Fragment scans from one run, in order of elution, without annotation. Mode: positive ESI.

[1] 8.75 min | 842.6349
Large (10-100%): m/z 235.088; 251.083; 261.066; 279.076; 280.083; 297.087; 449.210; 561.337; 618.398; 621.359; 673.463; 674.465; 730.524; 731.525; 733.490; 734.496; 785.593; 786.601; 840.637
Small (0-10%): m/z 207.086; 233.068; 728.513

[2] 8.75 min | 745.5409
Large (10-100%): m/z 505.303; 521.303; 523.322; 633.433; 634.434; 635.442; 636.460; 743.405; 743.583

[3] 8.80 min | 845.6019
Large (10-100%): m/z 207.093; 233.073; 251.087; 261.069; 279.081; 280.085; 297.090; 449.216; 561.346; 562.344; 621.373; 673.475; 674.479; 675.482; 730.536; 733.500; 734.509; 785.606; 786.607; 842.665; 843.670
Small (0-10%): m/z 787.611

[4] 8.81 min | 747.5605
Large (10-100%): m/z 411.191; 523.326; 524.330; 633.440; 635.457; 636.454; 637.459; 709.391; 711.390; 745.568; 745.975

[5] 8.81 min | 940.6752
Large (10-100%): m/z 310.136; 328.154; 374.158; 656.430; 768.557; 769.562; 828.584; 829.581; 880.688; 881.691; 936.650; 937.152; 937.663; 938.168; 938.651

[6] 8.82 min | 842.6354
Large (10-100%): m/z 261.067; 279.081; 297.092; 449.212; 561.344; 621.368; 673.476; 674.478; 730.537; 733.497; 785.603; 786.612; 840.641
Small (0-10%): m/z 207.092; 235.086; 251.088; 280.086; 305.169; 562.348; 618.399; 731.538; 734.504

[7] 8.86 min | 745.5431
Large (10-100%): m/z 409.179; 521.315; 523.321; 524.327; 633.444; 634.451; 635.464

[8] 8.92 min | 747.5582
Large (10-100%): m/z 521.312; 523.328; 633.444; 635.457; 636.457; 709.389; 745.568
Small (0-10%): m/z 393.177; 411.194; 524.317; 634.450; 637.455; 710.385; 745.167

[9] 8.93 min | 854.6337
Large (10-100%): m/z 518.281; 630.407; 742.533; 743.543; 745.589; 747.586; 748.593; 851.592; 852.586

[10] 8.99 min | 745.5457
Large (10-100%): m/z 409.187; 459.303; 477.317; 521.308; 522.315; 633.436; 634.446; 635.448; 636.460

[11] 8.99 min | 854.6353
Large (10-100%): m/z 518.271; 612.392; 630.402; 631.410; 742.535; 743.539; 744.541; 745.564; 746.575; 747.569; 851.597; 852.579

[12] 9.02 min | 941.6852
Large (10-100%): m/z 283.252; 374.156; 830.601; 833.617; 834.620; 937.643; 939.634

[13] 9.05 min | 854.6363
Large (10-100%): m/z 500.253; 518.270; 519.278; 612.384; 630.403; 631.399; 742.528; 743.530; 744.529; 745.557; 851.580; 852.569; 852.891

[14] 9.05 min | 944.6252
Large (10-100%): m/z 283.252; 311.292; 374.150; 833.608; 834.610; 835.623; 940.684; 941.714; 942.707

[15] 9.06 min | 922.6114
Large (10-100%): m/z 311.291

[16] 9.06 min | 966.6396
Large (10-100%): m/z 311.280

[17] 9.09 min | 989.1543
Large (10-100%): m/z 901.118; 902.125; 986.011; 986.330; 986.674

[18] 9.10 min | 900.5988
Large (10-100%): m/z 283.255; 833.609; 896.599; 897.250; 897.610; 898.638

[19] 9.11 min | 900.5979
Large (10-100%): m/z 311.289; 896.922; 897.260; 897.613; 897.953

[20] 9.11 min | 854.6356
Large (10-100%): m/z 518.273; 630.408; 631.408; 742.535; 743.539; 744.538; 851.589
Small (0-10%): m/z 500.258; 519.283; 852.585; 852.899

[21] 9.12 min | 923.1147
Large (10-100%): m/z 311.291; 854.694; 920.950; 921.271

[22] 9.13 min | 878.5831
Large (10-100%): m/z 876.916

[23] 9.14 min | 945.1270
Large (10-100%): m/z 283.255; 311.286; 834.627; 941.721; 942.717

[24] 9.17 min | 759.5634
Large (10-100%): m/z 423.194; 535.322; 536.324; 647.447; 648.455
Small (0-10%): m/z 406.183; 517.304; 649.455; 757.426

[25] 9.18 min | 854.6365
Large (10-100%): m/z 518.270; 630.397; 631.400; 742.530; 743.533; 744.538; 851.584; 852.577
Small (0-10%): m/z 311.289; 500.264; 612.382; 852.886

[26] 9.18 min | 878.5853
Large (10-100%): m/z 283.253; 876.909

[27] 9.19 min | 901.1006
Large (10-100%): m/z 791.482; 833.620; 877.565; 897.255; 897.602; 898.628

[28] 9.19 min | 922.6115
Large (10-100%): m/z 283.256; 311.286; 920.963

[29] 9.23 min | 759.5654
Large (10-100%): m/z 535.316; 647.444; 759.573
Small (0-10%): m/z 405.175; 423.188; 424.189; 517.305; 536.317; 537.326; 648.447; 649.450

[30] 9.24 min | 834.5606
Large (10-100%): m/z 834.568
Small (0-10%): m/z 283.249; 832.873

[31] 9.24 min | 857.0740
Large (10-100%): m/z 742.517; 854.645; 857.085
Small (0-10%): m/z 283.251; 630.395; 631.390; 743.518

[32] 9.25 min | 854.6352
Large (10-100%): m/z 630.382; 742.520; 851.570; 854.646
Small (0-10%): m/z 743.520

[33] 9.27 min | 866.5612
Large (10-100%): m/z 647.440; 759.573; 760.577; 761.577; 863.565; 864.567
Small (0-10%): m/z 648.444; 762.567; 812.549; 813.067; 813.552; 835.083; 862.563; 863.227

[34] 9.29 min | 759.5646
Large (10-100%): m/z 535.314; 647.442; 759.570
Small (0-10%): m/z 405.170; 423.186; 517.302; 536.315; 537.332; 648.445; 649.448

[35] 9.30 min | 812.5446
Large (10-100%): m/z 812.550
Small (0-10%): m/z 808.525; 809.187; 809.538

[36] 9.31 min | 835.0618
Large (10-100%): m/z 833.203; 835.065
Small (0-10%): m/z 311.284; 832.864

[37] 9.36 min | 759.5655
Large (10-100%): m/z 535.313; 647.442; 759.570
Small (0-10%): m/z 405.177; 423.187; 424.187; 517.304; 536.316; 648.446; 649.445

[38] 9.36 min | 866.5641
Large (10-100%): m/z 647.440; 759.569; 760.573; 761.568; 863.562
Small (0-10%): m/z 535.313; 648.439; 762.564; 862.551; 864.572

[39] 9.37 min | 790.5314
Large (10-100%): m/z 790.535
Small (0-10%): m/z 788.482; 788.842

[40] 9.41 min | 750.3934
Large (10-100%): m/z 709.373; 710.377; 711.372; 712.376
Small (0-10%): m/z 693.343; 694.342; 695.342

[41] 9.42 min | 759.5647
Large (10-100%): m/z 423.199; 535.329; 536.327; 647.459; 648.464
Small (0-10%): m/z 405.185; 517.319; 537.337; 649.469; 755.828; 757.435

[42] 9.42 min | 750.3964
Large (10-100%): m/z 709.394; 710.396; 711.393; 712.393
Small (0-10%): m/z 693.363; 694.361; 695.361

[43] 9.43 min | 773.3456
Large (10-100%): m/z 289.094; 345.159; 360.948; 401.224; 417.010; 418.013; 473.076; 474.078; 768.536; 769.052; 769.547; 770.051; 770.551; 771.593

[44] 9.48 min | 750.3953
Large (10-100%): m/z 709.408; 710.411; 711.406; 712.410
Small (0-10%): m/z 693.372; 694.377; 695.373; 747.047; 747.549

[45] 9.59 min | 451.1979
Large (10-100%): m/z 449.253

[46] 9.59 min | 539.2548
Large (10-100%): m/z 472.280; 472.783; 481.280; 508.291; 537.311

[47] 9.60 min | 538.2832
Large (10-100%): m/z 469.941; 472.271; 501.273; 513.294; 513.619; 517.957; 518.291

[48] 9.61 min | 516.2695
Large (10-100%): m/z 450.253; 469.265; 469.934; 472.272; 479.256; 479.766; 493.279; 493.938; 513.294; 513.628; 513.962; 514.291

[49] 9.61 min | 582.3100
Large (10-100%): m/z 516.293; 516.797; 538.314; 545.306; 546.315; 557.318; 561.989

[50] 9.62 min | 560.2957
Large (10-100%): m/z 266.288; 292.300; 494.280; 494.785; 513.292; 513.628; 513.963; 516.296; 523.291; 537.301; 537.637; 538.650; 556.979; 557.325; 557.642; 557.853; 557.994; 558.330

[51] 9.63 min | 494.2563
Large (10-100%): m/z 428.237; 469.265; 469.932
Small (0-10%): m/z 470.262; 474.260; 492.297

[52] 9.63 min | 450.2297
Large (10-100%): m/z 450.254

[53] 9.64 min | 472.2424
Large (10-100%): m/z 469.265; 469.941; 470.272

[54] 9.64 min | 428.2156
Large (10-100%): m/z 425.230

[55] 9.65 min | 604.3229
Large (10-100%): m/z 560.323; 581.660; 602.011; 602.388

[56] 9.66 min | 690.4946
Large (10-100%): m/z 549.477; 550.481; 551.493
Small (0-10%): m/z 280.251; 552.494

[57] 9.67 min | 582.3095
Large (10-100%): m/z 582.314
Small (0-10%): m/z 581.301; 581.646; 581.803; 581.978

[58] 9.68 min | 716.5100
Large (10-100%): m/z 575.492; 576.494; 577.508; 578.516; 714.395; 714.892
Small (0-10%): m/z 280.251; 311.249; 547.457; 549.473; 573.479; 713.396

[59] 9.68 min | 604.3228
Large (10-100%): m/z 604.328
Small (0-10%): m/z 603.320; 603.827

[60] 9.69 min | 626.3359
Large (10-100%): m/z 626.342
Small (0-10%): m/z 582.310

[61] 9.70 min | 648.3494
Large (10-100%): m/z 648.355
Small (0-10%): m/z 647.344

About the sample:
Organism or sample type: Pseudomonas fluorescens
Mass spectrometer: Bruker micrOTOF II
Setting: wheat rhizosphere
Method: Bruker micrOTOF II LC-MS/MS
Dataset: Large Pseudomonas UK Collection
Tags: proteomics
